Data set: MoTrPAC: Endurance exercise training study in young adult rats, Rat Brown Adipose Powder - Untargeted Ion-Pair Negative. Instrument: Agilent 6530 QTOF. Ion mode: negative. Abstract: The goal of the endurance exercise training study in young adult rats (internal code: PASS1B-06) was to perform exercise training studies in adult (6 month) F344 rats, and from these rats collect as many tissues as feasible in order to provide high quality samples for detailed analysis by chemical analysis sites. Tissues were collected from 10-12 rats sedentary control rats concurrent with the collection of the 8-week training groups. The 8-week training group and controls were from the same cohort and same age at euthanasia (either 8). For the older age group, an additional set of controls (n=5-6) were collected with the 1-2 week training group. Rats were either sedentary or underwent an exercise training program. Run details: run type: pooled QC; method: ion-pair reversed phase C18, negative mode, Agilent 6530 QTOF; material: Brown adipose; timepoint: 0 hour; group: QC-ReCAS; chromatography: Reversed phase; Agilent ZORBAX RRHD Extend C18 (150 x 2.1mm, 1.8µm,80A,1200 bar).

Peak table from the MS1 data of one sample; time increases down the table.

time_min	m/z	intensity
2.58	482.982	4.0e3
2.58	378.904	4.0e3
2.58	616.924	3.0e3
2.58	305.023	2.9e3
2.58	614.983	2.3e3
2.58	734.919	2.2e3
2.58	347.946	2.2e3
2.58	436.074	2.1e3
2.58	600.955	2.1e3
2.58	468.886	1.9e3
2.58	556.873	1.8e3
2.58	612.907	1.8e3
2.58	469.029	1.7e3
2.58	814.934	1.7e3
2.60	638.972	5.8e3
2.60	562.986	4.4e3
2.60	580.985	3.7e3
2.60	400.978	3.7e3
2.60	429.949	3.6e3
2.60	656.950	3.5e3
2.60	720.975	3.5e3
2.60	318.975	3.3e3
2.60	576.940	3.3e3
2.60	505.001	3.3e3
2.60	217.854	3.2e3
2.60	387.026	3.1e3
2.60	674.942	2.9e3
2.60	732.933	2.5e3
2.60	390.860	2.4e3
2.60	522.969	2.1e3
2.60	374.925	2.1e3
2.60	696.921	1.9e3
2.60	536.910	1.8e3
2.60	698.938	1.8e3
2.61	538.996	6.9e3
2.61	296.900	3.6e3
2.61	511.952	3.0e3
2.61	714.958	2.8e3
2.61	532.925	2.7e3
2.61	436.949	2.4e3
2.61	703.001	2.4e3
2.61	552.887	2.3e3
2.61	314.872	2.3e3
2.61	734.927	2.3e3
2.61	796.960	2.2e3
2.61	692.912	2.2e3
2.61	512.935	2.1e3
2.61	447.920	2.0e3
2.61	450.919	2.0e3
2.61	618.922	1.9e3
2.61	560.880	1.8e3
2.63	510.934	4.1e3
2.63	598.958	3.6e3
2.63	632.956	2.9e3
2.63	435.965	2.8e3
2.63	614.919	2.6e3
2.63	472.865	2.3e3
2.63	176.988	2.3e3
2.63	232.976	2.0e3
2.63	594.936	2.0e3
2.63	740.942	1.9e3
2.63	650.932	1.9e3
2.63	572.842	1.8e3
2.63	627.016	1.8e3
2.63	452.918	1.8e3
2.63	626.878	1.7e3
2.63	531.917	1.7e3
2.65	516.955	5.7e3
2.65	498.983	5.4e3
2.65	574.949	4.6e3
2.65	416.978	4.1e3
2.65	529.924	3.6e3
2.65	492.948	3.2e3
2.65	481.989	2.4e3
2.65	593.951	2.3e3
2.65	550.952	2.3e3
2.65	680.960	2.1e3
2.65	611.922	2.1e3
2.65	632.885	2.0e3
2.65	517.967	1.9e3
2.65	352.948	1.8e3
2.65	514.950	1.7e3
2.66	592.937	3.7e3
2.66	396.876	3.5e3
2.66	554.872	2.5e3
2.66	365.920	2.1e3
2.66	608.909	1.8e3
2.66	756.943	1.7e3
2.68	370.920	2.1e3
2.68	634.886	2.1e3
2.70	550.889	2.4e3
2.70	450.924	2.2e3
2.71	440.969	2.7e3
2.71	478.880	2.0e3
2.73	580.931	1.8e3
2.86	982.003	2.2e3
2.95	438.972	1.7e3
3.04	305.023	4.4e3
3.06	129.061	6.2e3
3.06	327.005	3.0e3
3.06	558.968	1.7e3
3.08	287.050	3.8e3
3.08	409.008	2.6e3
3.08	369.053	2.3e3
3.14	574.958	2.9e3
3.16	370.914	1.9e3
3.18	276.941	2.0e3
3.19	232.869	4.2e3
3.19	432.951	1.8e3
3.19	452.920	1.7e3
3.21	574.950	3.3e3
3.21	352.945	2.4e3
3.21	552.886	2.2e3
3.21	640.964	1.7e3
3.23	511.950	3.0e3
3.23	358.963	1.8e3
3.24	416.979	4.4e3
3.24	616.925	2.4e3
3.24	296.096	2.2e3
3.24	600.953	2.1e3
3.24	562.987	1.8e3
3.28	434.950	4.3e3
3.28	452.919	1.9e3
3.28	656.945	1.9e3
3.28	593.948	1.8e3
3.28	674.944	1.7e3
3.28	698.936	1.7e3
3.29	554.872	2.4e3
3.31	536.911	1.9e3
3.33	436.949	2.8e3
3.33	472.866	2.2e3
3.33	176.988	2.0e3
3.34	505.000	3.5e3
3.34	410.938	3.1e3
3.34	518.951	2.7e3
3.34	540.972	2.0e3
3.34	611.923	1.9e3
3.34	676.920	1.7e3
3.36	610.909	2.2e3
3.36	612.908	1.8e3
3.38	368.922	2.7e3
3.38	558.961	2.5e3
3.38	492.950	2.4e3
3.38	390.860	2.2e3
3.38	490.832	2.1e3
3.38	550.884	1.9e3
3.39	455.994	1.8e3
3.39	378.904	1.8e3
3.41	492.943	2.3e3
3.43	422.997	5.2e3
3.43	396.876	2.6e3
3.43	512.936	2.2e3
3.43	431.942	1.9e3
3.44	347.946	3.1e3
3.46	447.920	2.4e3
3.48	159.940	2.2e3
3.48	370.921	2.0e3
3.49	692.913	2.0e3
3.49	413.983	2.0e3
3.51	249.978	3.2e3
3.51	199.851	1.8e3
3.53	528.907	1.7e3
3.54	502.938	2.0e3
3.54	656.954	1.7e3
3.56	340.994	4.6e3
3.56	440.967	3.2e3
3.56	202.987	1.7e3
3.58	334.977	3.2e3
3.58	429.949	3.0e3
3.58	232.975	1.9e3
3.58	600.955	1.9e3
3.58	234.865	1.8e3
3.59	529.923	3.8e3
3.61	578.927	1.8e3
3.61	376.920	1.7e3
3.63	982.021	1.9e3
3.64	1051.946	2.5e3
3.64	658.941	2.3e3
3.64	352.947	2.2e3
3.64	532.919	2.1e3
3.64	531.917	1.9e3
3.64	610.914	1.9e3
3.64	593.955	1.7e3
3.66	267.934	3.3e3
3.66	118.925	3.2e3
3.66	412.933	2.3e3
3.66	251.974	2.1e3
3.66	680.959	1.8e3
3.68	349.077	3.4e3
3.68	465.015	1.8e3
3.69	443.035	3.5e3
3.69	425.063	2.9e3
3.69	383.013	1.9e3
3.69	507.065	1.8e3
3.71	535.154	1.8e3
3.73	436.108	2.6e3
3.74	414.127	4.6e3
3.74	168.027	2.8e3
3.74	703.052	1.7e3
3.76	349.019	6.9e3
3.76	515.046	4.9e3
3.76	337.062	4.6e3
3.76	371.000	3.5e3
3.76	102.056	2.8e3
3.76	366.999	2.8e3
3.76	718.020	2.5e3
3.76	700.045	2.4e3
3.76	372.997	2.0e3
3.76	184.973	1.9e3
3.76	706.063	1.8e3
3.78	183.970	6.7e3
3.78	320.098	3.3e3
3.78	132.923	3.1e3
3.78	215.960	2.7e3
3.78	201.981	2.3e3
3.78	478.098	1.8e3
3.78	336.062	1.7e3
3.79	346.010	6.8e3
3.79	500.081	2.4e3
3.79	115.921	2.0e3
3.79	723.031	1.8e3
3.79	678.063	1.8e3
3.81	537.026	2.9e3
3.81	522.062	2.7e3
3.81	540.035	2.6e3
3.81	725.035	2.4e3
3.81	359.045	2.3e3
3.81	516.048	2.3e3
3.81	722.029	2.2e3
3.81	147.049	1.8e3
3.81	261.986	1.7e3
3.83	353.028	6.6e3
3.83	214.988	2.2e3
3.83	538.029	1.9e3
3.83	544.043	1.8e3
3.86	419.976	2.1e3
3.86	244.013	1.9e3
3.86	114.935	1.8e3
3.88	117.928	3.0e3
3.89	383.012	1.8e3
3.91	440.027	1.9e3
3.93	535.154	2.9e3
3.93	400.978	1.9e3
3.94	392.965	5.3e3
3.94	134.895	2.6e3
3.94	385.008	1.8e3
3.96	425.062	4.5e3
3.96	349.076	3.7e3
3.96	598.958	2.6e3
3.96	482.981	2.2e3
3.96	431.080	2.2e3
3.96	507.065	2.0e3
3.96	413.983	1.9e3
3.96	471.937	1.8e3
3.98	463.012	4.0e3
3.98	574.945	3.5e3
3.98	443.035	3.5e3
3.98	400.981	2.2e3
3.98	656.950	2.1e3
3.98	445.032	2.0e3
3.99	299.006	7.6e3
3.99	398.982	5.4e3
3.99	368.922	2.7e3
3.99	538.998	2.5e3
3.99	118.925	2.3e3
3.99	517.965	2.0e3
3.99	573.967	1.9e3
3.99	613.918	1.8e3
4.01	374.992	5.9e3
4.01	516.955	4.7e3
4.01	472.862	2.1e3
4.03	422.997	3.9e3
4.03	340.994	3.4e3
4.03	416.979	3.3e3
4.03	394.961	2.5e3
4.03	494.935	2.3e3
4.03	349.939	1.9e3
4.04	511.952	3.8e3
4.04	232.869	3.5e3
4.04	576.934	2.6e3
4.04	605.910	2.3e3
4.04	449.916	1.8e3
4.04	450.922	1.7e3
4.06	381.009	6.1e3
4.06	456.996	3.8e3
4.06	1079.941	2.5e3
4.06	550.888	2.5e3
4.06	580.983	2.4e3
4.06	638.971	2.3e3
4.06	518.954	2.2e3
4.06	370.919	2.0e3
4.06	552.886	1.9e3
4.06	674.943	1.8e3
4.08	1037.931	7.2e3
4.08	347.946	3.8e3
4.08	410.938	2.9e3
4.08	412.933	2.4e3
4.08	334.977	2.3e3
4.08	431.942	2.1e3
4.09	159.940	2.9e3
4.09	534.926	2.7e3
4.09	607.905	2.1e3
4.09	296.899	2.0e3
4.09	390.964	1.8e3
4.11	316.979	4.8e3
4.11	434.951	3.8e3
4.11	504.998	2.5e3
4.11	476.964	2.5e3
4.11	592.938	2.4e3
4.11	353.963	2.3e3
4.11	318.975	1.9e3
4.11	396.876	1.8e3
4.11	689.905	1.7e3
4.13	429.949	4.8e3
4.13	130.944	4.6e3
4.13	529.924	4.5e3
4.13	267.935	4.0e3
4.13	510.935	2.1e3
4.13	331.980	2.0e3
4.13	687.912	2.0e3
4.13	632.955	1.9e3
4.14	498.983	4.3e3
4.14	616.930	2.1e3
4.14	562.986	1.8e3
4.16	141.017	7.3e3
4.16	251.974	2.1e3
4.16	650.928	1.8e3
4.16	507.926	1.8e3
4.18	435.965	3.1e3
4.18	400.978	2.5e3
4.19	531.919	2.5e3
4.19	593.951	2.2e3
4.19	658.944	2.1e3
4.19	610.909	1.9e3
4.23	556.970	4.1e3
4.23	558.964	2.2e3
4.23	373.991	1.7e3
4.24	574.948	3.4e3
4.24	365.067	2.0e3
4.24	692.914	2.0e3
4.24	587.937	1.8e3
4.24	447.070	1.7e3
4.26	474.968	5.7e3
4.26	447.921	4.1e3
4.26	492.947	2.4e3
4.26	611.924	2.4e3
4.26	390.860	2.3e3
4.26	440.968	2.1e3
4.26	525.899	1.9e3
4.26	694.914	1.8e3
4.26	532.922	1.8e3
4.28	480.985	4.6e3
4.28	455.994	2.4e3
4.29	216.854	5.0e3
4.29	232.976	2.1e3
4.34	317.980	5.2e3
4.34	229.998	5.0e3
4.34	442.069	2.6e3
4.36	231.956	5.3e3
4.36	303.015	4.4e3
4.36	436.052	3.8e3
4.36	320.988	3.2e3
4.36	342.971	2.3e3
4.36	480.016	2.1e3
4.36	458.035	2.0e3
4.36	244.963	1.9e3
4.36	115.921	1.9e3
4.36	472.999	1.7e3
4.38	324.997	2.7e3
4.38	420.922	1.8e3
4.39	386.987	2.4e3
4.41	200.973	2.2e3
4.44	266.947	4.7e3
4.44	462.971	1.7e3
4.46	368.925	2.0e3
4.46	282.940	1.8e3
4.48	165.005	7.2e3
4.48	197.032	6.4e3
4.51	342.984	2.0e3
4.56	374.992	4.8e3
4.56	365.135	3.7e3
4.56	611.925	1.9e3
4.56	476.964	1.8e3
4.56	656.949	1.8e3
4.58	474.968	5.0e3
4.58	556.970	3.5e3
4.58	492.943	2.2e3
4.58	331.981	2.0e3
4.58	482.983	2.0e3
4.59	587.940	1.8e3
4.59	480.883	1.7e3
4.61	381.009	5.0e3
4.61	511.953	3.7e3
4.61	394.961	2.3e3
4.61	616.937	1.9e3
4.61	497.982	1.8e3
4.61	732.930	1.8e3
4.61	505.000	1.7e3
4.62	429.949	4.5e3
4.62	232.977	2.1e3
